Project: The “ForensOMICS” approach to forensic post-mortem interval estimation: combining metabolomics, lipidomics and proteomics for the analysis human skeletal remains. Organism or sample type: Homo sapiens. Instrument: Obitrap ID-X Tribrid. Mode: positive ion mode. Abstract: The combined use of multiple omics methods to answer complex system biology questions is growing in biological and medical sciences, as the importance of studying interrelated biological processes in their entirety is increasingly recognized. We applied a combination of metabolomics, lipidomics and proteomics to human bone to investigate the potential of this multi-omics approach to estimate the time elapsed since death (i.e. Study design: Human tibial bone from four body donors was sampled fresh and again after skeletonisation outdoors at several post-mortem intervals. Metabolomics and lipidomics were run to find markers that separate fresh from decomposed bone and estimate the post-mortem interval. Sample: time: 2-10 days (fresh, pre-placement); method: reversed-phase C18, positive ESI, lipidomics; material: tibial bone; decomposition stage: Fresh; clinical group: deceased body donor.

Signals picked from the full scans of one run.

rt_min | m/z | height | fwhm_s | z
8.35 | 907.702 | 4.9e5 | 23 | -
8.35 | 438.344 | 3.9e5 | 22 | -
8.35 | 568.401 | 3.3e5 | 5 | -
8.35 | 1141.824 | 3.1e5 | 6 | -
8.36 | 820.666 | 1.6e6 | 23 | 1
8.36 | 943.728 | 1.6e6 | 22 | -
8.36 | 931.779 | 1.6e6 | 21 | -
8.36 | 1168.850 | 1.2e6 | 3 | 1
8.36 | 740.605 | 7.4e5 | 5 | 1
8.36 | 866.099 | 6.2e5 | 9 | -
8.36 | 946.154 | 5.8e5 | 12 | -
8.36 | 729.606 | 5.3e5 | 4 | -
8.36 | 757.638 | 4.4e5 | 4 | -
8.36 | 985.712 | 4.2e5 | 4 | -
8.36 | 880.616 | 4.1e5 | 12 | -
8.36 | 792.667 | 4.0e5 | 10 | -
8.36 | 367.337 | 3.8e5 | 11 | -
8.36 | 714.604 | 3.7e5 | 12 | -
8.36 | 700.558 | 3.6e5 | 10 | -
8.36 | 425.313 | 3.6e5 | 7 | -
8.36 | 1010.758 | 3.5e5 | 21 | -
8.36 | 530.531 | 3.5e5 | 3 | -
8.36 | 726.626 | 3.4e5 | 3 | -
8.36 | 583.076 | 3.2e5 | 9 | -
8.36 | 822.645 | 3.0e5 | 4 | -
8.36 | 877.664 | 2.9e5 | 6 | -
8.36 | 662.568 | 2.9e5 | 6 | -
8.36 | 622.441 | 2.7e5 | 10 | -
8.37 | 754.656 | 4.8e5 | 5 | -
8.37 | 836.661 | 1.5e6 | 9 | 1
8.37 | 684.204 | 1.3e6 | 5 | 1
8.37 | 822.574 | 3.4e5 | 6 | -
8.37 | 651.122 | 3.2e5 | 10 | -
8.37 | 931.634 | 3.1e5 | 5 | -
8.38 | 778.620 | 1.2e6 | 7 | 1
8.38 | 807.638 | 1.2e6 | 6 | 1
8.38 | 549.489 | 1.1e6 | 6 | -
8.38 | 958.735 | 5.8e5 | 16 | -
8.38 | 995.761 | 5.4e5 | 32 | -
8.38 | 825.622 | 3.7e5 | 9 | -
8.38 | 370.356 | 3.0e5 | 4 | -
8.40 | 574.484 | 2.9e5 | 3 | -
8.41 | 688.588 | 6.1e5 | 7 | 1
8.41 | 767.623 | 4.9e5 | 14 | -
8.41 | 602.515 | 4.9e5 | 4 | -
8.41 | 1155.972 | 4.4e5 | 4 | -
8.41 | 977.746 | 4.0e5 | 23 | -
8.41 | 665.513 | 3.5e5 | 4 | -
8.41 | 422.349 | 3.0e5 | 7 | -
8.41 | 554.060 | 2.8e5 | 6 | -
8.42 | 589.481 | 1.4e6 | 5 | 1
8.42 | 513.420 | 8.5e5 | 17 | -
8.42 | 686.573 | 8.2e5 | 10 | 1
8.42 | 422.385 | 8.1e5 | 35 | -
8.42 | 994.757 | 8.1e5 | 28 | -
8.42 | 844.667 | 6.8e5 | 6 | 1
8.42 | 933.717 | 6.3e5 | 9 | -
8.42 | 722.593 | 5.6e5 | 21 | -
8.42 | 636.447 | 4.0e5 | 17 | 3
8.42 | 651.455 | 3.9e5 | 7 | -
8.42 | 364.343 | 3.6e5 | 33 | -
8.43 | 708.578 | 8.4e5 | 9 | 1
8.43 | 872.698 | 7.8e5 | 6 | 1
8.43 | 1018.828 | 7.3e5 | 10 | 1
8.43 | 388.256 | 6.5e5 | 15 | -
8.43 | 1181.987 | 5.4e5 | 6 | 1
8.43 | 856.684 | 5.3e5 | 8 | -
8.43 | 658.476 | 4.8e5 | 28 | -
8.43 | 1003.763 | 3.4e5 | 21 | -
8.43 | 572.464 | 2.8e5 | 4 | -
8.44 | 863.680 | 6.5e5 | 13 | -
8.44 | 947.695 | 3.4e5 | 4 | -
8.44 | 539.385 | 3.0e5 | 4 | -
8.45 | 959.729 | 4.6e5 | 11 | -
8.45 | 1008.808 | 4.3e5 | 9 | -
8.45 | 1022.790 | 3.7e5 | 7 | -
8.45 | 940.724 | 3.5e5 | 6 | -
8.45 | 837.092 | 3.2e5 | 10 | -
8.47 | 728.602 | 1.3e6 | 6 | 1
8.47 | 734.594 | 1.1e6 | 10 | 1
8.47 | 766.620 | 9.6e5 | 12 | -
8.47 | 733.554 | 6.5e5 | 6 | -
8.47 | 882.700 | 6.2e5 | 20 | -
8.47 | 923.638 | 6.1e5 | 8 | -
8.47 | 742.621 | 5.0e5 | 7 | 1
8.47 | 585.478 | 4.6e5 | 12 | -
8.47 | 554.463 | 4.1e5 | 6 | -
8.47 | 793.597 | 3.9e5 | 7 | -
8.47 | 1038.785 | 3.4e5 | 3 | -
8.47 | 771.654 | 3.3e5 | 2 | -
8.47 | 843.632 | 3.3e5 | 3 | -
8.47 | 886.731 | 3.2e5 | 7 | -
8.47 | 554.551 | 3.2e5 | 3 | -
8.47 | 728.640 | 2.8e5 | 4 | -
8.48 | 756.632 | 9.6e5 | 8 | 1
8.48 | 524.541 | 3.4e5 | 2 | -
8.49 | 754.655 | 7.1e5 | 6 | 1
8.51 | 726.625 | 8.8e5 | 6 | 1
8.51 | 1002.832 | 3.6e5 | 5 | -
8.51 | 700.559 | 3.1e5 | 6 | -
8.52 | 857.600 | 1.5e6 | 4 | -
8.52 | 571.462 | 1.5e6 | 17 | -
8.52 | 792.636 | 1.5e6 | 5 | 1
8.52 | 850.677 | 1.4e6 | 13 | 1
8.52 | 369.353 | 1.3e6 | 12 | 1
8.52 | 1124.825 | 1.2e6 | 9 | -
8.52 | 893.726 | 1.1e6 | 49 | -
8.52 | 1080.799 | 1.1e6 | 11 | -
8.52 | 672.491 | 1.1e6 | 6 | -
8.52 | 834.615 | 1.0e6 | 4 | -
8.52 | 768.635 | 1.0e6 | 18 | 1
8.52 | 747.569 | 9.6e5 | 11 | -
8.52 | 628.500 | 9.4e5 | 90 | -
8.52 | 852.691 | 8.9e5 | 15 | -
8.52 | 844.086 | 8.4e5 | 6 | -
8.52 | 993.748 | 8.2e5 | 16 | -
8.52 | 785.591 | 8.1e5 | 12 | -
8.52 | 593.515 | 8.0e5 | 8 | 1
8.52 | 628.464 | 7.8e5 | 51 | -
8.52 | 780.671 | 7.6e5 | 13 | 1
8.52 | 721.576 | 7.2e5 | 12 | -
8.52 | 901.626 | 7.2e5 | 9 | -
8.52 | 920.690 | 6.6e5 | 11 | -
8.52 | 887.611 | 6.3e5 | 4 | -
8.52 | 760.578 | 6.1e5 | 14 | -
8.52 | 624.457 | 6.1e5 | 18 | -
8.52 | 984.750 | 5.9e5 | 30 | -
8.52 | 791.595 | 5.9e5 | 16 | -
8.52 | 979.763 | 5.8e5 | 18 | -
8.52 | 1009.743 | 5.7e5 | 12 | -
8.52 | 759.575 | 5.5e5 | 5 | -
8.52 | 1097.796 | 5.3e5 | 3 | -
8.52 | 806.688 | 5.2e5 | 3 | -
8.52 | 878.707 | 5.0e5 | 15 | -
8.52 | 487.362 | 5.0e5 | 5 | -
8.52 | 792.671 | 4.9e5 | 5 | -
8.52 | 631.471 | 4.9e5 | 5 | -
8.52 | 902.707 | 4.8e5 | 10 | -
8.52 | 609.594 | 4.6e5 | 4 | -
8.52 | 683.485 | 4.6e5 | 7 | -
8.52 | 702.501 | 4.3e5 | 32 | -
8.52 | 815.677 | 4.3e5 | 5 | -
8.52 | 914.758 | 4.3e5 | 18 | -
8.52 | 684.564 | 4.2e5 | 4 | -
8.52 | 1053.770 | 4.2e5 | 37 | -
8.52 | 617.503 | 4.1e5 | 7 | -
8.52 | 739.628 | 4.0e5 | 19 | -
8.52 | 476.308 | 3.8e5 | 12 | -
8.52 | 844.587 | 3.6e5 | 3 | -
8.52 | 638.974 | 3.2e5 | 7 | -
8.53 | 876.693 | 2.9e5 | 4 | -
8.54 | 934.805 | 7.9e5 | 17 | 1
8.54 | 553.726 | 3.5e5 | 7 | -
8.54 | 760.611 | 3.4e5 | 11 | -
8.55 | 550.555 | 1.2e6 | 4 | 1
8.55 | 421.354 | 3.9e5 | 43 | -
8.55 | 983.798 | 3.4e5 | 20 | -
8.56 | 748.610 | 7.5e5 | 6 | 1
8.56 | 696.651 | 5.2e5 | 5 | -
8.56 | 854.733 | 4.7e5 | 5 | -
8.56 | 888.112 | 4.5e5 | 12 | -
8.56 | 640.577 | 4.2e5 | 6 | -
8.56 | 902.630 | 4.1e5 | 26 | -
8.56 | 711.597 | 3.4e5 | 4 | -
8.58 | 821.571 | 9.2e5 | 16 | -
8.58 | 466.375 | 4.1e5 | 14 | -
8.58 | 976.744 | 3.9e5 | 27 | -
8.58 | 611.608 | 3.7e5 | 4 | -
8.59 | 826.678 | 8.7e5 | 7 | -
8.59 | 588.534 | 8.1e5 | 5 | -
8.59 | 853.729 | 7.7e5 | 7 | -
8.59 | 924.141 | 5.8e5 | 6 | -
8.59 | 833.704 | 5.3e5 | 3 | -
8.59 | 576.412 | 3.9e5 | 45 | -
8.59 | 1022.789 | 3.2e5 | 6 | -
8.59 | 922.669 | 3.2e5 | 4 | -
8.60 | 657.487 | 9.5e5 | 5 | -
8.60 | 913.753 | 9.2e5 | 18 | -
8.60 | 928.725 | 8.4e5 | 11 | -
8.60 | 902.128 | 7.0e5 | 7 | -
8.60 | 880.750 | 6.6e5 | 9 | -
8.60 | 818.651 | 5.0e5 | 17 | -
8.60 | 1002.759 | 4.9e5 | 32 | -
8.61 | 1004.774 | 5.5e5 | 43 | 1
8.62 | 794.651 | 1.5e6 | 31 | -
8.62 | 752.640 | 1.4e6 | 14 | 1
8.62 | 911.735 | 9.0e5 | 19 | -
8.62 | 870.737 | 7.6e5 | 7 | 1
8.62 | 816.640 | 6.5e5 | 13 | -
8.62 | 865.597 | 5.5e5 | 9 | -
8.62 | 614.449 | 4.8e5 | 34 | -
8.62 | 408.333 | 4.8e5 | 33 | -
8.62 | 814.656 | 4.3e5 | 6 | -
8.62 | 1019.831 | 3.8e5 | 7 | -
8.62 | 629.468 | 3.6e5 | 20 | -
8.62 | 876.660 | 3.2e5 | 6 | -
8.63 | 755.532 | 1.6e6 | 113 | -
8.63 | 934.733 | 1.4e6 | 28 | -
8.63 | 912.749 | 1.4e6 | 17 | -
8.63 | 980.777 | 1.3e6 | 20 | 1
8.63 | 712.573 | 7.8e5 | 10 | 1
8.63 | 878.642 | 6.4e5 | 4 | -
8.63 | 880.616 | 6.1e5 | 11 | -
8.63 | 964.719 | 5.7e5 | 13 | -
8.63 | 793.065 | 5.1e5 | 22 | -
8.63 | 432.281 | 5.0e5 | 23 | -
8.63 | 939.689 | 4.4e5 | 19 | -
8.63 | 853.693 | 4.0e5 | 10 | -
8.63 | 539.050 | 3.4e5 | 17 | -
8.63 | 1010.762 | 3.0e5 | 5 | -
8.63 | 1007.793 | 2.9e5 | 7 | -
8.64 | 897.758 | 1.5e6 | 7 | 1
8.64 | 806.687 | 6.9e5 | 6 | 1
8.64 | 684.564 | 4.3e5 | 16 | -
8.64 | 817.616 | 3.7e5 | 11 | -
8.65 | 618.583 | 1.0e6 | 5 | 1
8.66 | 1134.788 | 5.6e5 | 4 | 1
8.66 | 901.713 | 8.2e5 | 8 | -
8.66 | 843.632 | 7.1e5 | 10 | 1
8.66 | 811.606 | 6.9e5 | 6 | 1
8.66 | 926.712 | 4.4e5 | 10 | -
8.66 | 524.376 | 3.9e5 | 15 | -
8.66 | 568.401 | 3.1e5 | 5 | -
8.67 | 592.567 | 1.5e6 | 4 | 1
8.67 | 663.575 | 6.8e5 | 11 | -
8.67 | 1020.772 | 4.6e5 | 34 | 1
8.67 | 638.974 | 3.8e5 | 7 | -
8.67 | 760.542 | 3.3e5 | 11 | -
8.67 | 466.375 | 3.2e5 | 10 | -
8.68 | 892.724 | 1.6e6 | 24 | -
8.68 | 895.742 | 1.3e6 | 23 | -
8.68 | 865.696 | 1.3e6 | 11 | -
8.68 | 802.656 | 1.3e6 | 6 | 1
8.68 | 712.509 | 8.3e5 | 5 | -
8.68 | 724.610 | 6.6e5 | 14 | 1
8.68 | 607.430 | 5.5e5 | 25 | -
8.68 | 574.556 | 5.3e5 | 5 | -
8.68 | 922.675 | 4.1e5 | 17 | -
8.68 | 788.609 | 3.9e5 | 21 | -
8.68 | 438.344 | 3.8e5 | 3 | -
8.68 | 563.738 | 3.1e5 | 8 | -
8.69 | 636.781 | 3.6e5 | 10 | -
8.69 | 833.670 | 3.2e5 | 15 | -
8.70 | 774.625 | 6.5e5 | 10 | 1
8.70 | 622.106 | 3.6e5 | 6 | -
8.70 | 528.408 | 3.3e5 | 9 | -
8.70 | 583.077 | 3.0e5 | 6 | -
8.71 | 925.788 | 1.4e6 | 11 | -
8.71 | 1108.772 | 8.2e5 | 5 | 1
8.71 | 941.706 | 5.8e5 | 29 | -
8.71 | 749.625 | 5.1e5 | 6 | -
8.71 | 510.437 | 5.0e5 | 26 | -
8.71 | 860.700 | 4.8e5 | 13 | -
8.71 | 827.681 | 4.4e5 | 17 | -
8.71 | 541.451 | 4.2e5 | 5 | -
8.71 | 1017.815 | 4.2e5 | 24 | -
8.71 | 740.604 | 3.8e5 | 6 | -
8.71 | 884.711 | 3.6e5 | 10 | -
8.71 | 1002.831 | 3.4e5 | 11 | -
8.71 | 873.699 | 3.4e5 | 11 | -
8.72 | 644.599 | 7.7e5 | 6 | 1
8.72 | 979.836 | 7.2e5 | 15 | -
8.72 | 899.698 | 5.4e5 | 23 | -
8.72 | 716.517 | 5.1e5 | 20 | -
8.72 | 837.698 | 3.2e5 | 5 | -
8.73 | 965.710 | 5.7e5 | 21 | 1
8.73 | 771.654 | 3.0e5 | 6 | -
8.74 | 888.112 | 3.0e5 | 5 | -
8.75 | 828.673 | 1.6e6 | 6 | 1
8.75 | 662.573 | 1.4e6 | 10 | -
8.75 | 960.821 | 1.0e6 | 21 | 1
8.75 | 798.679 | 8.3e5 | 7 | -
8.75 | 800.640 | 8.1e5 | 5 | 1
8.75 | 738.589 | 7.8e5 | 6 | 1
8.75 | 914.709 | 5.4e5 | 18 | -
8.75 | 901.731 | 4.9e5 | 13 | -
8.75 | 876.662 | 4.8e5 | 5 | -
8.75 | 585.478 | 4.3e5 | 11 | -
8.75 | 364.343 | 4.2e5 | 25 | -
8.75 | 1038.786 | 4.0e5 | 6 | -
8.75 | 1003.762 | 3.7e5 | 25 | -
8.75 | 532.386 | 3.6e5 | 12 | -
8.75 | 572.465 | 3.6e5 | 3 | -
8.75 | 616.960 | 3.3e5 | 8 | -
8.75 | 578.414 | 3.3e5 | 4 | -
8.75 | 766.620 | 3.2e5 | 9 | -
8.77 | 750.626 | 1.3e6 | 13 | 1
8.78 | 952.814 | 1.6e6 | 22 | 1
8.78 | 989.785 | 1.4e6 | 23 | -
8.78 | 1024.818 | 4.6e5 | 16 | -
8.78 | 883.706 | 4.1e5 | 12 | -
8.79 | 801.624 | 3.8e5 | 5 | -
8.79 | 1008.806 | 3.6e5 | 18 | -
8.79 | 855.709 | 2.9e5 | 6 | -
8.80 | 464.375 | 3.2e5 | 11 | -
8.81 | 624.557 | 7.3e5 | 11 | -
8.81 | 558.525 | 6.4e5 | 6 | -
8.81 | 887.610 | 3.2e5 | 5 | -
8.81 | 815.079 | 3.2e5 | 7 | -
8.81 | 541.451 | 2.9e5 | 12 | -
8.81 | 978.829 | 1.5e6 | 20 | -
8.81 | 756.536 | 7.0e5 | 12 | -
8.81 | 921.682 | 5.8e5 | 17 | -
8.81 | 621.771 | 5.0e5 | 20 | 3
8.82 | 646.614 | 5.5e5 | 4 | -
8.83 | 846.682 | 1.6e6 | 5 | 1
8.83 | 600.536 | 1.4e6 | 5 | 1
8.83 | 741.644 | 7.9e5 | 13 | -
8.83 | 592.755 | 6.2e5 | 28 | -
8.83 | 947.694 | 6.1e5 | 6 | -
8.83 | 832.667 | 5.4e5 | 15 | -
8.83 | 726.626 | 4.4e5 | 2 | -
8.83 | 572.505 | 4.2e5 | 4 | -
8.83 | 519.378 | 4.0e5 | 4 | -
8.83 | 568.402 | 3.9e5 | 10 | -
8.83 | 625.560 | 3.8e5 | 4 | -
8.83 | 673.495 | 3.5e5 | 29 | -
8.83 | 558.418 | 3.4e5 | 19 | -
8.83 | 476.308 | 2.9e5 | 11 | -
8.83 | 528.408 | 2.7e5 | 3 | -
8.83 | 597.752 | 2.7e5 | 6 | -
8.84 | 712.610 | 1.3e6 | 10 | 1
8.84 | 553.726 | 2.9e5 | 20 | -
8.85 | 568.567 | 1.4e6 | 5 | 1
8.85 | 369.353 | 1.2e6 | 6 | 1
8.86 | 805.675 | 1.2e6 | 11 | -
8.86 | 768.666 | 1.1e6 | 9 | -
8.86 | 959.811 | 1.0e6 | 16 | -
8.86 | 816.673 | 1.0e6 | 5 | 1
8.86 | 845.706 | 7.7e5 | 7 | -
8.86 | 744.651 | 5.7e5 | 5 | 1
8.86 | 898.717 | 5.4e5 | 16 | 1
8.86 | 568.736 | 5.3e5 | 10 | -
8.86 | 962.837 | 5.1e5 | 5 | -
8.86 | 940.725 | 4.7e5 | 12 | -
8.86 | 586.520 | 4.5e5 | 4 | -
8.86 | 1022.793 | 4.4e5 | 12 | -
8.86 | 570.422 | 4.3e5 | 15 | -
8.86 | 862.714 | 4.3e5 | 16 | -
8.86 | 497.425 | 3.9e5 | 20 | -
8.86 | 640.537 | 3.9e5 | 16 | -
8.86 | 935.811 | 3.8e5 | 7 | -
8.86 | 725.614 | 3.8e5 | 7 | -
8.86 | 620.598 | 3.5e5 | 5 | -
8.86 | 857.704 | 3.2e5 | 11 | -
8.86 | 549.063 | 3.1e5 | 9 | -
8.86 | 702.502 | 2.9e5 | 10 | -
8.89 | 743.581 | 7.0e5 | 7 | -
8.89 | 611.628 | 5.8e5 | 5 | -
8.89 | 742.621 | 4.4e5 | 14 | -
8.89 | 636.781 | 2.9e5 | 12 | -
8.90 | 744.584 | 6.7e5 | 9 | -
8.90 | 826.711 | 6.0e5 | 9 | -
8.90 | 580.430 | 4.9e5 | 19 | -
8.90 | 784.664 | 4.6e5 | 8 | -
8.90 | 902.629 | 4.2e5 | 12 | -
8.90 | 808.704 | 3.8e5 | 5 | -
8.90 | 554.060 | 3.4e5 | 10 | -
8.91 | 769.595 | 1.1e6 | 11 | 1
8.91 | 769.638 | 8.4e5 | 5 | -
8.91 | 952.765 | 6.1e5 | 10 | -
8.91 | 801.623 | 3.8e5 | 6 | -
8.91 | 858.603 | 3.7e5 | 12 | -
8.91 | 1007.834 | 3.2e5 | 7 | -
8.91 | 923.638 | 3.0e5 | 9 | -
8.92 | 830.687 | 1.2e6 | 10 | -
8.92 | 1053.771 | 3.0e5 | 10 | -
8.93 | 696.578 | 4.7e5 | 16 | -
8.93 | 726.626 | 3.3e5 | 6 | -
8.94 | 636.557 | 1.4e6 | 4 | -
8.94 | 688.588 | 1.0e6 | 5 | 1
8.94 | 810.682 | 8.6e5 | 5 | -
8.94 | 827.638 | 5.6e5 | 13 | -
8.94 | 539.051 | 4.5e5 | 4 | -
8.94 | 554.427 | 3.0e5 | 3 | -
8.95 | 853.652 | 5.1e5 | 16 | -
8.96 | 519.044 | 5.3e5 | 6 | -
8.96 | 438.344 | 3.0e5 | 14 | -
8.96 | 583.077 | 2.7e5 | 5 | -
8.97 | 758.222 | 7.4e5 | 5 | -
8.97 | 903.655 | 5.4e5 | 5 | -
8.97 | 832.664 | 5.1e5 | 4 | -
8.97 | 744.637 | 4.3e5 | 3 | -
8.97 | 426.321 | 4.2e5 | 7 | -
8.97 | 580.567 | 4.0e5 | 4 | -
8.97 | 897.636 | 3.8e5 | 3 | -
8.97 | 855.667 | 3.2e5 | 9 | -
8.97 | 598.453 | 3.1e5 | 5 | -
8.97 | 959.735 | 3.0e5 | 7 | -
8.97 | 862.713 | 3.0e5 | 4 | -
8.97 | 607.765 | 2.9e5 | 11 | -
8.97 | 660.516 | 2.8e5 | 6 | -
8.98 | 924.732 | 7.9e5 | 10 | -
8.98 | 760.222 | 5.4e5 | 4 | 1
8.98 | 851.637 | 3.4e5 | 3 | -
8.98 | 885.718 | 3.0e5 | 5 | -
8.98 | 632.598 | 3.6e5 | 4 | -
8.99 | 759.223 | 5.6e5 | 4 | -
8.99 | 910.771 | 4.9e5 | 23 | -
8.99 | 866.098 | 4.2e5 | 7 | -
